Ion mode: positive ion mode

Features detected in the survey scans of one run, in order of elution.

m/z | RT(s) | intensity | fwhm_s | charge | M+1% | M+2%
288.632 | 702 | 1.3e1 | 5 | - | - | -
112.961 | 702 | 1.2e1 | 4 | - | - | -
169.983 | 702 | 1.1e1 | 3 | - | - | -
353.152 | 702 | 9.1e0 | 3 | - | - | -
452.237 | 702 | 2.8e1 | 3 | - | - | -
243.215 | 702 | 1.6e1 | 4 | - | - | -
354.272 | 703 | 3.8e1 | 3 | - | - | -
454.288 | 703 | 3.7e1 | 6 | - | - | -
635.189 | 703 | 2.3e1 | 4 | - | - | -
533.348 | 703 | 2.3e1 | 2 | - | - | -
112.519 | 703 | 1.4e1 | 3 | - | - | -
115.965 | 704 | 2.5e1 | 6 | - | - | -
111.982 | 704 | 1.2e1 | 8 | - | - | -
142.995 | 704 | 1.2e1 | 4 | - | - | -
601.269 | 704 | 1.1e1 | 4 | - | - | -
636.201 | 704 | 8.1e0 | 7 | - | - | -
560.171 | 704 | 9.1e0 | 8 | - | - | -
281.247 | 705 | 9.3e0 | 4 | - | - | -
101.068 | 705 | 1.1e1 | 3 | - | - | -
261.221 | 706 | 5.0e1 | 6 | - | - | -
140.998 | 706 | 2.0e1 | 10 | - | - | -
497.335 | 706 | 5.5e1 | 9 | - | - | -
433.230 | 706 | 3.3e1 | 6 | - | - | -
112.518 | 706 | 2.3e1 | 6 | - | - | -
158.004 | 706 | 1.3e1 | 7 | - | - | -
223.989 | 706 | 1.2e1 | 9 | - | - | -
337.271 | 707 | 6.0e1 | 9 | - | - | -
354.273 | 707 | 5.0e1 | 4 | - | - | -
568.227 | 707 | 2.9e1 | 7 | - | - | -
286.120 | 707 | 1.5e1 | 10 | - | - | -
137.966 | 707 | 1.4e1 | 4 | - | - | -
487.243 | 707 | 8.1e0 | 5 | - | - | -
471.256 | 707 | 2.9e1 | 5 | - | - | -
355.263 | 707 | 1.1e1 | 3 | - | - | -
130.966 | 708 | 2.7e1 | 11 | - | - | -
115.967 | 708 | 2.1e1 | 16 | - | - | -
140.962 | 709 | 1.1e1 | 4 | - | - | -
113.964 | 709 | 4.4e1 | 13 | - | - | -
434.225 | 709 | 1.0e1 | 3 | - | - | -
137.962 | 709 | 8.2e0 | 4 | - | - | -
489.273 | 710 | 5.6e1 | 4 | - | - | -
523.283 | 710 | 3.8e1 | 5 | - | - | -
353.158 | 710 | 1.1e1 | 3 | - | - | -
572.444 | 710 | 3.9e1 | 4 | - | - | -
572.438 | 711 | 3.8e1 | 12 | - | - | -
503.360 | 711 | 1.5e1 | 5 | - | - | -
101.510 | 711 | 9.1e0 | 5 | - | - | -
524.307 | 711 | 8.1e0 | 3 | - | - | -
261.226 | 711 | 2.2e1 | 6 | - | - | -
459.327 | 711 | 1.9e1 | 4 | - | - | -
533.356 | 712 | 2.7e1 | 4 | - | - | -
497.348 | 712 | 2.3e1 | 3 | - | - | -
113.016 | 712 | 2.1e1 | 10 | - | - | -
597.300 | 712 | 4.5e1 | 18 | - | - | -
280.240 | 713 | 3.5e1 | 5 | - | - | -
489.268 | 713 | 4.9e1 | 5 | - | - | -
141.960 | 714 | 4.9e1 | 12 | - | - | -
523.292 | 714 | 3.3e1 | 5 | - | - | -
533.371 | 714 | 2.4e1 | 5 | - | - | -
140.993 | 714 | 2.2e1 | 5 | - | - | -
499.412 | 714 | 2.1e1 | 7 | - | - | -
165.982 | 714 | 1.5e1 | 6 | - | - | -
573.438 | 714 | 1.2e1 | 5 | - | - | -
355.166 | 714 | 1.1e1 | 2 | - | - | -
498.398 | 714 | 5.2e1 | 5 | - | - | -
186.968 | 714 | 4.6e1 | 4 | - | - | -
512.408 | 714 | 2.3e1 | 4 | - | - | -
511.389 | 714 | 2.0e1 | 7 | - | - | -
247.230 | 714 | 1.0e1 | 4 | - | - | -
402.294 | 715 | 5.1e1 | 8 | - | - | -
291.255 | 715 | 6.0e1 | 7 | - | - | -
469.384 | 715 | 1.5e1 | 5 | - | - | -
586.467 | 715 | 1.2e1 | 5 | - | - | -
154.963 | 715 | 1.0e1 | 7 | - | - | -
145.962 | 715 | 8.5e0 | 5 | - | - | -
496.334 | 716 | 5.8e1 | 4 | - | - | -
158.959 | 716 | 5.1e1 | 6 | - | - | -
130.968 | 716 | 2.1e1 | 6 | - | - | -
467.358 | 716 | 3.7e1 | 10 | - | - | -
542.431 | 716 | 2.8e1 | 6 | - | - | -
253.041 | 716 | 9.7e0 | 4 | - | - | -
151.095 | 716 | 8.1e0 | 4 | - | - | -
528.415 | 717 | 6.4e1 | 6 | - | - | -
425.362 | 717 | 2.9e1 | 8 | - | - | -
140.954 | 717 | 1.3e1 | 6 | - | - | -
295.230 | 717 | 3.8e1 | 10 | - | - | -
507.274 | 717 | 2.5e1 | 5 | - | - | -
101.072 | 717 | 9.7e0 | 4 | - | - | -
468.385 | 718 | 4.6e1 | 24 | - | - | -
158.002 | 718 | 1.2e1 | 6 | - | - | -
441.359 | 718 | 3.6e1 | 12 | - | - | -
223.990 | 718 | 1.5e1 | 5 | - | - | -
125.967 | 718 | 1.0e1 | 5 | - | - | -
352.308 | 719 | 3.7e1 | 10 | - | - | -
467.366 | 719 | 3.2e1 | 5 | - | - | -
358.268 | 719 | 3.1e1 | 8 | - | - | -
411.348 | 720 | 2.9e1 | 3 | - | - | -
182.967 | 720 | 2.6e1 | 5 | - | - | -
115.970 | 720 | 2.0e1 | 4 | - | - | -
313.243 | 720 | 5.4e1 | 5 | - | - | -
130.966 | 720 | 2.5e1 | 6 | - | - | -
471.254 | 721 | 2.8e1 | 5 | - | - | -
598.303 | 721 | 1.8e1 | 7 | - | - | -
586.452 | 721 | 1.6e1 | 3 | - | - | -
101.509 | 721 | 8.8e0 | 2 | - | - | -
184.985 | 722 | 4.4e1 | 32 | - | - | -
101.071 | 722 | 1.1e1 | 14 | - | - | -
100.011 | 723 | 1.3e1 | 5 | - | - | -
372.282 | 723 | 1.2e1 | 5 | - | - | -
101.011 | 723 | 8.9e0 | 13 | - | - | -
112.962 | 723 | 8.1e0 | 3 | - | - | -
111.519 | 723 | 3.6e1 | 10 | - | - | -
296.144 | 723 | 1.9e1 | 4 | - | - | -
486.371 | 723 | 1.0e1 | 4 | - | - | -
580.293 | 724 | 2.6e1 | 4 | - | - | -
572.435 | 725 | 2.6e1 | 4 | - | - | -
371.279 | 726 | 4.6e1 | 12 | - | - | -
441.369 | 726 | 2.7e1 | 7 | - | - | -
438.373 | 726 | 1.9e1 | 7 | - | - | -
261.221 | 726 | 1.6e1 | 8 | - | - | -
141.984 | 726 | 2.5e1 | 3 | - | - | -
512.407 | 726 | 2.0e1 | 5 | - | - | -
416.313 | 726 | 1.6e1 | 4 | - | - | -
533.376 | 727 | 2.0e1 | 9 | - | - | -
130.970 | 727 | 1.6e1 | 5 | - | - | -
472.371 | 727 | 1.0e1 | 5 | - | - | -
349.298 | 728 | 5.5e1 | 3 | - | - | -
442.367 | 728 | 1.1e1 | 4 | - | - | -
556.452 | 728 | 8.3e0 | 2 | - | - | -
371.271 | 728 | 5.3e1 | 4 | - | - | -
577.419 | 728 | 1.1e1 | 4 | - | - | -
412.208 | 728 | 8.1e0 | 6 | - | - | -
322.296 | 729 | 2.3e1 | 5 | - | - | -
528.408 | 729 | 5.2e1 | 13 | - | - | -
143.962 | 729 | 3.5e1 | 29 | - | - | -
158.000 | 729 | 9.5e0 | 4 | - | - | -
446.317 | 730 | 1.9e1 | 3 | - | - | -
101.507 | 730 | 1.1e1 | 5 | - | - | -
141.961 | 731 | 4.2e1 | 19 | - | - | -
113.019 | 731 | 1.8e1 | 5 | - | - | -
140.963 | 731 | 1.4e1 | 4 | - | - | -
110.522 | 731 | 8.3e0 | 4 | - | - | -
415.222 | 731 | 2.3e1 | 4 | - | - | -
128.953 | 731 | 1.7e1 | 10 | - | - | -
469.385 | 731 | 1.3e1 | 5 | - | - | -
485.382 | 732 | 2.6e1 | 7 | - | - | -
322.301 | 732 | 2.1e1 | 10 | - | - | -
489.338 | 732 | 3.0e1 | 3 | - | - | -
358.263 | 732 | 2.4e1 | 12 | - | - | -
112.953 | 732 | 9.1e0 | 4 | - | - | -
532.371 | 733 | 1.3e1 | 3 | - | - | -
490.356 | 733 | 1.0e1 | 4 | - | - | -
460.330 | 733 | 9.9e0 | 5 | - | - | -
182.973 | 734 | 2.8e1 | 6 | - | - | -
393.317 | 734 | 3.1e1 | 7 | - | - | -
125.966 | 735 | 1.1e1 | 4 | - | - | -
186.966 | 736 | 3.9e1 | 4 | - | - | -
561.389 | 736 | 1.3e1 | 6 | - | - | -
115.966 | 736 | 2.8e1 | 17 | - | - | -
518.315 | 736 | 1.2e1 | 5 | - | - | -
139.989 | 737 | 4.9e1 | 51 | - | - | -
130.968 | 737 | 1.8e1 | 7 | - | - | -
158.003 | 737 | 1.1e1 | 6 | - | - | -
436.279 | 737 | 1.1e1 | 5 | - | - | -
182.969 | 738 | 3.6e1 | 6 | - | - | -
394.348 | 738 | 2.9e1 | 3 | - | - | -
703.403 | 738 | 1.1e1 | 3 | - | - | -
144.984 | 738 | 9.0e0 | 3 | - | - | -
141.956 | 738 | 3.7e1 | 6 | - | - | -
488.357 | 738 | 1.8e1 | 14 | - | - | -
101.012 | 738 | 9.2e0 | 8 | - | - | -
498.359 | 739 | 4.6e1 | 6 | - | - | -
415.221 | 739 | 2.3e1 | 3 | - | - | -
380.329 | 739 | 1.6e1 | 4 | - | - | -
128.952 | 739 | 2.4e1 | 4 | - | - | -
145.956 | 739 | 1.9e1 | 7 | - | - | -
335.257 | 740 | 3.5e1 | 4 | - | - | -
561.402 | 740 | 8.1e0 | 4 | - | - | -
556.445 | 741 | 2.4e1 | 4 | - | - | -
393.320 | 741 | 1.7e1 | 4 | - | - | -
371.281 | 741 | 2.2e1 | 5 | - | - | -
140.953 | 741 | 8.3e0 | 3 | - | - | -
366.319 | 742 | 8.6e0 | 6 | - | - | -
111.520 | 742 | 4.0e1 | 24 | - | - | -
165.991 | 742 | 2.0e1 | 5 | - | - | -
186.966 | 743 | 4.1e1 | 3 | - | - | -
393.304 | 743 | 1.3e1 | 6 | - | - | -
143.964 | 744 | 3.5e1 | 7 | - | - | -
154.989 | 744 | 1.5e1 | 4 | - | - | -
289.637 | 744 | 1.3e1 | 8 | - | - | -
261.232 | 744 | 1.1e1 | 3 | - | - | -
223.984 | 745 | 1.5e1 | 4 | - | - | -
112.959 | 745 | 1.1e1 | 7 | - | - | -
451.350 | 745 | 8.3e0 | 4 | - | - | -
184.986 | 745 | 4.6e1 | 5 | - | - | -
415.306 | 746 | 2.1e1 | 4 | - | - | -
130.967 | 746 | 1.7e1 | 5 | - | - | -
288.642 | 746 | 1.3e1 | 5 | - | - | -
111.980 | 746 | 1.3e1 | 11 | - | - | -
241.883 | 746 | 3.0e1 | 4 | - | - | -
